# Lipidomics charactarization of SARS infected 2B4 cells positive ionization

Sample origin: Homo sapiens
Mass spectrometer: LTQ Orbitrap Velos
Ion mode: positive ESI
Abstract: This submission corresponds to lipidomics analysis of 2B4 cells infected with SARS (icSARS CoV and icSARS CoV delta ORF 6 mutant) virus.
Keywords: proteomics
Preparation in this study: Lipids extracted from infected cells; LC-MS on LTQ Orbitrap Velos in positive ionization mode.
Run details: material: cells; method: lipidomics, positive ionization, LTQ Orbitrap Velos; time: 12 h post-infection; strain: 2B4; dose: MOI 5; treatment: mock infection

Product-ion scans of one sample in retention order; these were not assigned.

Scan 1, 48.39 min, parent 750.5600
# ++++, 70-100%
364.2781, 390.2988
# +++, 30-70%
387.3436, 392.3074, 707.5375, 732.6181
# ++, 10-30%
359.3314, 361.2947, 609.5763
# +, 0-10%
184.0251

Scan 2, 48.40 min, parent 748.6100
# ++++, 70-100%
184.0264
# ++, 10-30%
185.0206, 364.2605
# +, 0-10%
186.0262, 385.2761

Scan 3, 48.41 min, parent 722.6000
# ++++, 70-100%
184.0731
# ++, 10-30%
185.0767, 186.0775

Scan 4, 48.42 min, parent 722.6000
# ++++, 70-100%
184.0475
# +++, 30-70%
185.0386
# ++, 10-30%
186.0497, 364.2581, 663.5415
# +, 0-10%
359.2783

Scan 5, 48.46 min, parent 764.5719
# ++++, 70-100%
184.0733
# +++, 30-70%
102.1277
# ++, 10-30%
185.0769, 186.0775, 387.2878
# +, 0-10%
187.0809

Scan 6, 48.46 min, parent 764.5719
# ++++, 70-100%
378.2870, 623.5843
# +++, 30-70%
184.0331, 387.2886, 406.3042
# ++, 10-30%
185.0309, 186.0435, 746.5679
# +, 0-10%
359.2448, 579.5758

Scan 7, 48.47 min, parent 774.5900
# ++++, 70-100%
184.0092
# ++, 10-30%
184.9643, 731.5472
# +, 0-10%
186.0081, 385.2702, 390.2637

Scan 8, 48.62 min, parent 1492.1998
# ++++, 70-100%
746.6619
# ++, 10-30%
760.6375, 772.6046
# +, 0-10%
720.7126, 732.6652, 747.7668, 748.8237, 929.7985, 1433.3101

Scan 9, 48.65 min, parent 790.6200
# ++++, 70-100%
184.0310
# +++, 30-70%
605.6013
# ++, 10-30%
185.0187, 649.5891
# +, 0-10%
185.9933, 406.3196, 731.5784, 747.5555

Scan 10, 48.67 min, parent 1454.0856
# ++++, 70-100%
720.7241, 734.7441
# +++, 30-70%
748.6605
# ++, 10-30%
706.6934, 721.8220, 732.7017, 747.7288
# +, 0-10%
707.7848, 722.7229, 733.6548

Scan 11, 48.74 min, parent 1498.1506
# ++++, 70-100%
796.6816
# +++, 30-70%
722.7121, 735.5952, 737.8980, 749.6608, 761.7411, 762.7991, 823.7322
# ++, 10-30%
736.6118, 795.1062

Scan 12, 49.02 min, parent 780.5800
# ++++, 70-100%
184.0731
# ++, 10-30%
387.2884, 388.2921, 389.2950
# +, 0-10%
93.0699, 95.0855, 146.9815, 295.3182, 392.2921, 393.2943

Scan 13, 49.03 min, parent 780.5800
# ++++, 70-100%
393.3080
# +++, 30-70%
388.3163, 392.3140, 394.3027, 639.6341, 762.6480
# ++, 10-30%
387.3047, 389.3133
# +, 0-10%
419.3232, 721.5583

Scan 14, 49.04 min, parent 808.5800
# ++++, 70-100%
184.0370
# +++, 30-70%
667.6080, 749.5835
# ++, 10-30%
625.5778, 653.6049
# +, 0-10%
184.9810, 748.6174

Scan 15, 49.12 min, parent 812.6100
# ++++, 70-100%
184.0393
# +++, 30-70%
752.6123
# ++, 10-30%
627.6060, 753.6064
# +, 0-10%
185.0020, 628.5993, 629.6053, 751.6771, 793.7574, 794.8293

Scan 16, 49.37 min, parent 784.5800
# ++++, 70-100%
184.0265, 725.5642
# ++, 10-30%
601.5668, 629.6118, 724.5778
# +, 0-10%
184.9973, 600.5641, 643.6194, 723.6257

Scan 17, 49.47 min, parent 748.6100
# ++++, 70-100%
184.0212
# +++, 30-70%
364.2690
# ++, 10-30%
185.0044, 385.2745
# +, 0-10%
186.0448, 730.5685

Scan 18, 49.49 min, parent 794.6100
# ++++, 70-100%
184.0452, 653.6130
# +++, 30-70%
735.6194
# +, 0-10%
185.0213, 526.3741, 652.6467, 734.7301

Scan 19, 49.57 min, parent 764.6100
# ++++, 70-100%
184.0732
# ++, 10-30%
185.0768, 186.0777

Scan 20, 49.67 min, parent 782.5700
# ++++, 70-100%
723.5611
# +++, 30-70%
184.0337
# ++, 10-30%
599.5858, 627.6068, 641.6221, 722.6226
# +, 0-10%
394.3255, 640.6387, 724.2565

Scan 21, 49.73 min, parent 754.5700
# ++++, 70-100%
613.5983
# +++, 30-70%
392.3149, 393.3122, 394.3185
# ++, 10-30%
362.2855, 736.6262
# +, 0-10%
361.2934, 363.2918, 390.3136, 695.5284

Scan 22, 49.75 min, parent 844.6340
# ++++, 70-100%
182.1900
# +++, 30-70%
184.0730
# ++, 10-30%
146.9814, 785.5396
# +, 0-10%
266.1939, 624.5090, 661.5519, 665.0461, 698.5934, 704.9271

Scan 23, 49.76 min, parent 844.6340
# ++++, 70-100%
785.6345
# +++, 30-70%
182.1473, 659.6737
# ++, 10-30%
786.7034
# +, 0-10%
184.0981, 506.4045, 703.7799, 739.3407, 784.7515, 826.7426

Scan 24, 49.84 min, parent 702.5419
# ++++, 70-100%
364.2766
# ++, 10-30%
339.2951, 684.6028
# +, 0-10%
390.3024, 392.3097

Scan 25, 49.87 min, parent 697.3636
# ++++, 70-100%
323.3231
# +++, 30-70%
680.3021
# ++, 10-30%
305.2864, 339.9930

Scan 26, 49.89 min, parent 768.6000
# ++++, 70-100%
627.5920
# ++, 10-30%
184.0430, 709.5980
# +, 0-10%
628.3029

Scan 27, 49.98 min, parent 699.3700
# ++++, 70-100%
682.3499
# +++, 30-70%
323.3016, 324.3187, 325.3525
# ++, 10-30%
340.1107, 342.1157
# +, 0-10%
307.2824, 341.1679

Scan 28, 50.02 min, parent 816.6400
# ++++, 70-100%
183.9982
# ++, 10-30%
185.0047, 631.6403, 757.5739
# +, 0-10%
186.0247, 432.3622, 605.5883, 675.6112, 773.5800, 798.6579

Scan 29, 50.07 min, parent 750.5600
# ++++, 70-100%
364.2797
# +++, 30-70%
387.3020, 390.2998, 392.3074, 732.6066
# ++, 10-30%
359.2733, 361.2832, 609.6080, 707.5618
# +, 0-10%
184.0300

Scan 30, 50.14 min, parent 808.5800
# ++++, 70-100%
184.0248, 749.6083
# ++, 10-30%
625.5924, 748.7452
# +, 0-10%
184.9301, 537.5525, 653.6165, 667.6169
